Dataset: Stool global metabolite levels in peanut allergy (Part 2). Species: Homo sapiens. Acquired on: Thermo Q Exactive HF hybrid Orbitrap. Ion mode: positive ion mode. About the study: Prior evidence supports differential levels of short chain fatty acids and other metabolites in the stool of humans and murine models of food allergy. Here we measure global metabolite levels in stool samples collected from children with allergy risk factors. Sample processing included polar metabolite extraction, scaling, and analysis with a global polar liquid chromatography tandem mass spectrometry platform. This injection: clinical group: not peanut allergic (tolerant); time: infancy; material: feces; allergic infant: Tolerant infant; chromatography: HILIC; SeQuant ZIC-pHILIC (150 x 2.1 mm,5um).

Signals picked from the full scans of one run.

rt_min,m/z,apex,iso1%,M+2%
6.42,208.1185,3.9e5,-,-
6.42,171.1495,3.3e5,-,-
6.42,200.1035,3.3e5,-,-
6.42,243.1218,3.1e5,-,-
6.42,214.1077,2.2e5,-,-
6.42,260.1481,2.1e5,-,-
6.42,285.1346,1.6e5,-,-
6.42,182.0565,1.6e5,-,-
6.42,245.0944,1.3e5,-,-
6.44,226.1286,7.8e5,6,-
6.44,246.1456,6.8e5,-,-
6.44,229.0978,5.7e5,-,-
6.44,218.1218,2.6e5,-,-
6.44,287.1614,2.4e5,-,-
6.44,173.1289,2.2e5,-,-
6.44,260.1505,2.1e5,-,-
6.44,117.0552,2.0e5,-,-
6.44,226.1085,1.9e5,-,-
6.44,249.1433,1.7e5,-,-
6.44,192.0867,1.3e5,-,-
6.47,142.0616,6.0e5,-,-
6.47,243.1237,3.4e5,-,-
6.47,233.1022,2.5e5,-,-
6.47,267.1237,1.9e5,-,-
6.47,183.0769,1.8e5,-,-
6.50,302.1612,2.3e5,-,-
6.52,130.0867,5.3e5,-,-
6.52,210.1069,4.4e5,-,-
6.52,520.2667,2.7e5,-,-
6.52,302.1581,2.3e5,-,-
6.52,132.1024,2.1e5,-,-
6.52,267.1213,2.1e5,-,-
6.52,167.0819,1.7e5,-,-
6.52,113.0601,1.5e5,-,-
6.52,126.0666,1.4e5,-,-
6.52,285.1317,1.3e5,-,-
6.52,348.1422,1.2e5,-,-
6.54,185.0925,8.1e5,8,-
6.54,114.0918,6.1e5,-,-
6.54,214.1075,2.9e5,-,-
6.54,177.1024,2.7e5,-,-
6.54,81.0342,2.3e5,-,-
6.54,203.1394,2.2e5,-,-
6.54,234.1327,2.1e5,-,-
6.54,214.0911,1.8e5,-,-
6.54,231.1692,1.6e5,-,-
6.56,152.0711,4.4e5,-,-
6.56,208.1180,3.5e5,-,-
6.56,433.2345,3.2e5,31,-
6.58,253.0931,6.9e5,9,-
6.58,226.1292,4.6e5,-,-
6.58,358.1411,3.8e5,-,-
6.58,232.1170,3.3e5,-,-
6.58,433.2390,3.2e5,32,-
6.58,134.0816,2.5e5,-,-
6.58,203.1399,2.3e5,-,-
6.58,180.1023,1.8e5,-,-
6.58,223.1087,1.8e5,-,-
6.58,292.1372,1.4e5,-,-
6.62,256.1282,8.0e5,11,-
6.62,242.1030,7.1e5,13,-
6.62,110.0605,5.1e5,-,-
6.62,212.1029,3.5e5,-,-
6.62,164.0710,3.2e5,-,-
6.62,171.0359,2.7e5,-,-
6.62,228.0856,2.5e5,-,-
6.62,188.1282,2.4e5,-,-
6.62,257.1871,1.5e5,-,-
6.62,274.1785,1.3e5,-,-
6.62,95.0608,1.2e5,-,-
6.64,192.0658,5.5e5,-,-
6.64,168.0659,4.8e5,-,-
6.64,241.0888,1.4e5,-,-
6.64,204.1061,1.4e5,-,-
6.64,190.0150,1.4e5,-,-
6.64,146.0494,1.3e5,-,-
6.67,185.0594,8.5e5,-,-
6.67,74.0608,6.8e5,-,-
6.67,416.2147,5.6e5,26,-
6.67,154.0867,4.7e5,-,-
6.67,201.0873,4.2e5,-,-
6.67,234.1340,4.2e5,-,-
6.67,101.0603,3.9e5,-,-
6.67,358.1446,3.0e5,23,-
6.67,158.1180,2.5e5,-,-
6.67,132.1024,2.2e5,-,-
6.67,232.1188,2.1e5,-,-
6.67,326.1725,2.1e5,-,-
6.67,228.0967,1.7e5,-,-
6.67,152.1287,1.7e5,-,-
6.67,133.0692,1.7e5,-,-
6.69,416.2107,7.8e5,19,-
6.69,231.1136,6.2e5,-,-
6.69,197.0924,6.1e5,12,-
6.69,182.1028,3.8e5,-,-
6.69,264.0966,3.4e5,-,-
6.69,264.0990,2.8e5,-,-
6.69,218.1015,2.7e5,-,-
6.69,202.1082,2.6e5,-,-
6.69,231.1713,2.5e5,-,-
